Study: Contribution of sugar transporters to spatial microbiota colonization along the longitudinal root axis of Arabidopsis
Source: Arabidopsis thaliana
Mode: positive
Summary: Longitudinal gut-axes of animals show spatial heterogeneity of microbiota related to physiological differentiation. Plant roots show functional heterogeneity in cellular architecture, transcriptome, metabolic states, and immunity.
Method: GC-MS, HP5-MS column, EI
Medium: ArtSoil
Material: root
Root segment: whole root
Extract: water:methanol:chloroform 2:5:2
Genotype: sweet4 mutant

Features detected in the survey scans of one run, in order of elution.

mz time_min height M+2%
154.0 23.92 3.1e3 -
180.1 23.92 3.1e3 -
210.0 23.92 2.8e3 -
212.1 23.92 2.8e3 -
271.1 23.92 2.7e3 -
177.1 23.92 2.6e4 -
117.1 23.92 2.6e4 -
157.1 23.92 2.5e4 -
355.3 23.92 2.4e4 -
329.3 23.92 2.3e4 -
303.3 23.92 2.3e4 -
199.1 23.92 2.2e4 -
191.1 23.92 2.1e4 -
201.1 23.92 2.1e4 -
137.1 23.92 2.0e4 -
259.2 23.92 1.9e4 -
185.1 23.92 1.8e4 -
261.2 23.92 1.8e4 11
106.1 23.92 1.8e4 -
354.3 23.92 1.8e4 -
158.1 23.92 1.8e4 -
108.1 23.92 1.8e4 -
122.1 23.92 1.8e4 -
247.2 23.92 1.8e4 -
162.1 23.92 1.7e4 -
144.1 23.92 1.7e4 -
174.1 23.92 1.7e4 -
187.1 23.92 1.6e4 -
151.1 23.92 1.6e4 -
99.1 23.92 1.5e4 -
368.3 23.92 1.4e4 25
273.2 23.92 1.4e4 -
274.2 23.92 1.3e4 -
302.3 23.92 1.3e4 -
136.1 23.92 1.3e4 -
228.2 23.92 1.3e4 -
287.2 23.92 1.2e4 -
169.1 23.92 1.2e4 -
221.2 23.92 1.2e4 20
241.2 23.92 1.2e4 -
231.2 23.92 1.1e4 -
288.3 23.92 1.1e4 -
179.1 23.92 1.1e4 -
205.1 23.92 1.1e4 -
395.4 23.92 1.0e4 -
172.1 23.92 1.0e4 -
110.1 23.92 9.8e3 -
234.2 23.92 9.7e3 -
233.2 23.92 9.7e3 -
200.1 23.92 9.7e3 -
204.1 23.92 9.6e3 -
92.1 23.92 9.0e3 -
156.1 23.92 8.9e3 -
367.3 23.92 8.3e3 -
216.2 23.92 7.9e3 -
301.2 23.92 7.6e3 -
195.1 23.92 7.5e3 -
186.1 23.92 6.8e3 -
353.3 23.92 6.4e3 -
289.2 23.92 6.0e3 -
211.1 23.92 5.3e3 -
250.1 23.92 5.1e3 -
239.1 23.92 4.9e3 -
168.1 23.92 4.8e3 -
249.1 23.92 4.7e3 -
315.2 23.92 4.7e3 -
485.5 23.92 4.6e3 -
284.2 23.92 3.9e3 -
251.1 23.92 3.4e3 -
236.2 23.92 3.0e3 -
458.4 23.92 3.0e3 -
444.3 23.92 3.0e3 13
245.2 23.93 1.6e4 -
229.2 23.93 1.6e4 -
227.1 23.93 1.3e4 -
94.1 23.93 1.3e4 -
196.1 23.93 8.1e3 -
254.1 23.93 5.9e3 -
345.2 23.93 5.6e3 -
89.0 23.93 5.6e3 -
248.2 23.93 5.5e3 -
153.1 23.93 5.2e3 -
343.2 23.93 5.1e3 -
104.1 23.93 4.3e3 -
61.0 23.93 3.7e3 -
220.1 23.93 3.3e3 -
291.2 23.93 3.3e3 -
184.1 23.93 3.1e3 -
297.2 23.93 3.2e3 -
206.1 23.93 3.0e3 -
216.1 24.00 3.0e3 -
215.1 24.01 4.2e3 -
221.1 24.37 7.3e3 -
484.4 24.42 3.3e3 -
296.1 24.67 5.5e3 -
401.0 24.67 4.4e3 -
341.0 24.67 1.4e4 -
431.1 24.67 8.5e3 -
267.0 24.67 8.2e3 -
222.1 24.68 1.3e4 -
369.1 24.68 9.2e3 -
223.0 24.68 6.7e3 14
505.1 24.68 3.9e3 20
324.9 24.68 3.8e3 -
437.2 24.68 3.0e3 -
295.1 24.68 1.6e4 -
430.1 24.68 1.4e4 -
361.2 24.68 1.2e4 25
503.2 24.68 1.1e4 -
205.0 24.68 5.2e3 -
415.0 24.68 5.0e3 -
265.0 24.68 4.2e3 -
297.1 24.68 3.9e3 -
279.0 24.68 3.4e3 -
169.0 24.69 2.7e3 -
71.1 24.95 5.9e3 -
238.1 24.95 4.9e3 -
237.0 24.95 3.8e3 -
219.1 24.95 1.1e4 -
236.1 24.95 9.5e3 -
179.1 24.95 8.3e3 -
192.0 24.95 6.1e3 -
488.4 24.95 5.7e3 18
129.0 25.48 8.9e3 -
341.0 25.83 1.1e4 -
295.1 25.83 1.1e4 -
283.0 25.84 6.9e3 -
297.1 25.84 3.0e3 -
429.1 25.84 2.0e4 30
282.0 25.84 9.9e3 -
503.1 25.84 7.5e3 -
267.0 25.84 6.6e3 -
415.0 25.84 4.0e3 -
296.1 25.84 3.9e3 -
401.0 25.84 3.5e3 -
370.1 25.84 2.9e3 -
505.1 25.84 3.0e3 -
369.1 25.85 6.3e3 -
316.2 25.93 7.9e3 -
175.1 25.93 4.2e3 -
